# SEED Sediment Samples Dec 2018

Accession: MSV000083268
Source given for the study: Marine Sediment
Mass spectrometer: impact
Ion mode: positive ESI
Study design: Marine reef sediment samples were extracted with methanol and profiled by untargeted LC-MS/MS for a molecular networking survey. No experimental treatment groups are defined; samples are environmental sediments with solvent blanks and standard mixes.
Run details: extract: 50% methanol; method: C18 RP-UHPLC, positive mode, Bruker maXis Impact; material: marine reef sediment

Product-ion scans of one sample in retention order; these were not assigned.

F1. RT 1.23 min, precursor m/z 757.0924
mz[136.072] = 18 / mz[140.068] = 5 / mz[644.010] = 100 / mz[645.011] = 17

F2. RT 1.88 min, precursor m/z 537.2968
mz[249.156] = 10 / mz[265.121] = 18 / mz[283.132] = 12 / mz[284.139] = 4 / mz[301.145] = 15 / mz[311.128] = 100 / mz[312.134] = 20 / mz[329.139] = 54 / mz[330.138] = 9 / mz[491.293] = 16 / mz[492.291] = 4

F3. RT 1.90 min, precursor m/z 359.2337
mz[202.104] = 7 / mz[209.167] = 5 / mz[237.143] = 23 / mz[246.149] = 100 / mz[247.151] = 4 / mz[249.153] = 6 / mz[250.158] = 3 / mz[265.122] = 29 / mz[266.122] = 6 / mz[283.134] = 27 / mz[301.141] = 20 / mz[302.146] = 4 / mz[311.130] = 6 / mz[329.137] = 9

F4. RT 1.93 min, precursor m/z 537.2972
mz[249.157] = 9 / mz[250.160] = 4 / mz[265.124] = 12 / mz[283.133] = 7 / mz[301.144] = 20 / mz[302.148] = 5 / mz[311.127] = 100 / mz[312.133] = 17 / mz[329.138] = 56 / mz[330.143] = 6 / mz[491.290] = 21 / mz[492.291] = 5

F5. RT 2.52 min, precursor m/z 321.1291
mz[100.990] = 6 / mz[145.017] = 8 / mz[163.028] = 9 / mz[189.044] = 11 / mz[207.055] = 11 / mz[233.071] = 13 / mz[251.081] = 5 / mz[261.132] = 47 / mz[262.138] = 5 / mz[277.099] = 4 / mz[303.142] = 4 / mz[319.136] = 100 / mz[321.130] = 10

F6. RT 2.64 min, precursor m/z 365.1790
mz[347.168] = 100 / mz[348.171] = 15 / mz[349.175] = 4 / mz[365.179] = 54

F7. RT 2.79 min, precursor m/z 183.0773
mz[82.017] = 6 / mz[82.980] = 6 / mz[95.027] = 3 / mz[98.974] = 12 / mz[100.991] = 74 / mz[104.030] = 6 / mz[112.990] = 6 / mz[113.036] = 11 / mz[116.986] = 4 / mz[117.038] = 8 / mz[119.001] = 28 / mz[122.951] = 3 / mz[124.989] = 14 / mz[126.043] = 25 / mz[133.017] = 4 / mz[135.046] = 4 / mz[137.012] = 8 / mz[139.051] = 32 / mz[143.002] = 22 / mz[145.017] = 100 / mz[161.011] = 10 / mz[161.064] = 16 / mz[163.028] = 62 / mz[181.038] = 19 / mz[183.074] = 3

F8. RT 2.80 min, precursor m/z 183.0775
mz[84.959] = 6 / mz[91.022] = 5 / mz[98.974] = 10 / mz[100.991] = 100 / mz[104.031] = 4 / mz[113.036] = 18 / mz[117.037] = 9 / mz[119.001] = 37 / mz[124.991] = 5 / mz[126.044] = 4 / mz[137.013] = 12 / mz[139.050] = 23 / mz[141.957] = 4 / mz[143.001] = 15 / mz[145.017] = 83 / mz[155.025] = 4 / mz[161.013] = 6 / mz[161.068] = 12 / mz[163.028] = 50 / mz[181.041] = 18

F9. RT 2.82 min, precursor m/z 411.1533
mz[233.071] = 5 / mz[277.098] = 4 / mz[321.123] = 4 / mz[365.148] = 8 / mz[391.193] = 100 / mz[392.196] = 16 / mz[393.202] = 5 / mz[409.205] = 73

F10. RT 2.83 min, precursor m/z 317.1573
mz[317.157] = 100

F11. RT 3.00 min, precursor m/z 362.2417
mz[248.932] = 1 / mz[362.241] = 100

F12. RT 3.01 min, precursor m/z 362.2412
mz[188.919] = 6 / mz[362.240] = 100

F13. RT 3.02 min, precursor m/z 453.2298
mz[409.172] = 5 / mz[435.219] = 62 / mz[436.226] = 20 / mz[438.226] = 5 / mz[453.231] = 100

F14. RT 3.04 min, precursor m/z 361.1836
mz[361.183] = 100

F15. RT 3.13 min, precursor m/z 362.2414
mz[190.086] = 1 / mz[362.241] = 100

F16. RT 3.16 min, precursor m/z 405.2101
mz[405.210] = 100

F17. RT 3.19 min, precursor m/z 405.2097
mz[405.132] = 1 / mz[405.210] = 100

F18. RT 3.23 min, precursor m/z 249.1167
mz[100.991] = 48 / mz[113.036] = 7 / mz[119.001] = 14 / mz[124.991] = 5 / mz[126.044] = 13 / mz[139.052] = 32 / mz[143.001] = 7 / mz[145.017] = 98 / mz[146.022] = 6 / mz[148.057] = 11 / mz[152.058] = 10 / mz[161.064] = 68 / mz[163.027] = 68 / mz[174.072] = 11 / mz[181.038] = 20 / mz[183.077] = 32 / mz[187.028] = 5 / mz[189.044] = 100 / mz[190.047] = 9 / mz[196.085] = 8 / mz[205.038] = 5 / mz[205.090] = 33 / mz[207.054] = 72 / mz[225.064] = 7 / mz[227.103] = 52 / mz[233.069] = 100 / mz[234.073] = 11 / mz[249.117] = 39

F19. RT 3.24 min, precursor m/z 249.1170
mz[98.974] = 6 / mz[100.991] = 46 / mz[119.001] = 13 / mz[126.044] = 15 / mz[139.052] = 41 / mz[145.017] = 99 / mz[146.019] = 6 / mz[148.057] = 12 / mz[152.058] = 5 / mz[161.064] = 46 / mz[163.028] = 59 / mz[174.072] = 14 / mz[181.037] = 8 / mz[183.078] = 38 / mz[187.027] = 6 / mz[189.043] = 100 / mz[196.083] = 6 / mz[205.039] = 6 / mz[205.091] = 41 / mz[207.054] = 55 / mz[208.056] = 6 / mz[215.055] = 6 / mz[225.067] = 5 / mz[227.104] = 30 / mz[231.051] = 8 / mz[233.069] = 89 / mz[234.076] = 7 / mz[249.117] = 25

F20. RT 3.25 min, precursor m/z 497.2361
mz[437.236] = 20 / mz[438.239] = 4 / mz[495.242] = 100 / mz[497.241] = 11

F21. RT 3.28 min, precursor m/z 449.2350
mz[89.059] = 1 / mz[177.068] = 1 / mz[449.236] = 100

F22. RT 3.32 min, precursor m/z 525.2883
mz[271.130] = 3 / mz[525.289] = 100

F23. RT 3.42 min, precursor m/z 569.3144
mz[293.143] = 2 / mz[569.315] = 100

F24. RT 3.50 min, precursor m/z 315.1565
mz[100.991] = 9 / mz[139.052] = 9 / mz[145.017] = 40 / mz[152.059] = 10 / mz[161.064] = 29 / mz[163.028] = 28 / mz[174.072] = 17 / mz[181.038] = 8 / mz[183.078] = 19 / mz[189.044] = 60 / mz[196.085] = 19 / mz[205.091] = 13 / mz[207.054] = 43 / mz[218.098] = 21 / mz[225.064] = 4 / mz[227.105] = 8 / mz[233.070] = 78 / mz[234.073] = 5 / mz[240.112] = 9 / mz[249.117] = 12 / mz[251.080] = 35 / mz[259.085] = 10 / mz[271.130] = 18 / mz[277.096] = 52 / mz[278.100] = 6 / mz[293.143] = 44 / mz[303.111] = 6 / mz[315.156] = 100

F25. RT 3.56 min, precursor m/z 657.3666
mz[337.169] = 1 / mz[657.367] = 100

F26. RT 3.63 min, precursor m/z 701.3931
mz[359.183] = 1 / mz[701.394] = 100

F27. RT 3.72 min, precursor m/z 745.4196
mz[133.086] = 1 / mz[745.420] = 100

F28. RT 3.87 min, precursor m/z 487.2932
mz[87.043] = 4 / mz[89.060] = 33 / mz[101.060] = 7 / mz[131.070] = 3 / mz[133.085] = 45 / mz[134.089] = 5 / mz[145.087] = 6 / mz[177.113] = 13 / mz[450.244] = 100 / mz[450.745] = 63 / mz[451.248] = 20 / mz[451.750] = 3 / mz[466.212] = 6

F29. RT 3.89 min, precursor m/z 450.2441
mz[89.059] = 6 / mz[133.085] = 6 / mz[144.076] = 2 / mz[166.091] = 1 / mz[174.072] = 1 / mz[177.112] = 4 / mz[178.115] = 1 / mz[189.045] = 1 / mz[196.083] = 1 / mz[199.094] = 1 / mz[207.054] = 1 / mz[218.098] = 1 / mz[221.137] = 1 / mz[233.070] = 2 / mz[240.111] = 1 / mz[251.080] = 1 / mz[262.127] = 1 / mz[277.095] = 1 / mz[321.120] = 1 / mz[425.223] = 1 / mz[425.723] = 1 / mz[447.234] = 10 / mz[447.737] = 5 / mz[448.238] = 2 / mz[450.243] = 100

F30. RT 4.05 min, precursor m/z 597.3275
mz[87.045] = 1 / mz[89.060] = 4 / mz[131.069] = 1 / mz[133.085] = 7 / mz[144.077] = 1 / mz[145.087] = 1 / mz[177.112] = 2 / mz[261.132] = 1 / mz[305.156] = 1 / mz[349.183] = 1 / mz[393.211] = 1 / mz[405.205] = 1 / mz[437.237] = 2 / mz[449.235] = 1 / mz[481.262] = 2 / mz[481.398] = 3 / mz[482.264] = 1 / mz[482.402] = 1 / mz[493.263] = 1 / mz[525.287] = 2 / mz[526.291] = 1 / mz[537.292] = 1 / mz[569.315] = 2 / mz[581.315] = 1 / mz[594.319] = 6 / mz[594.820] = 5 / mz[595.320] = 2 / mz[597.327] = 100
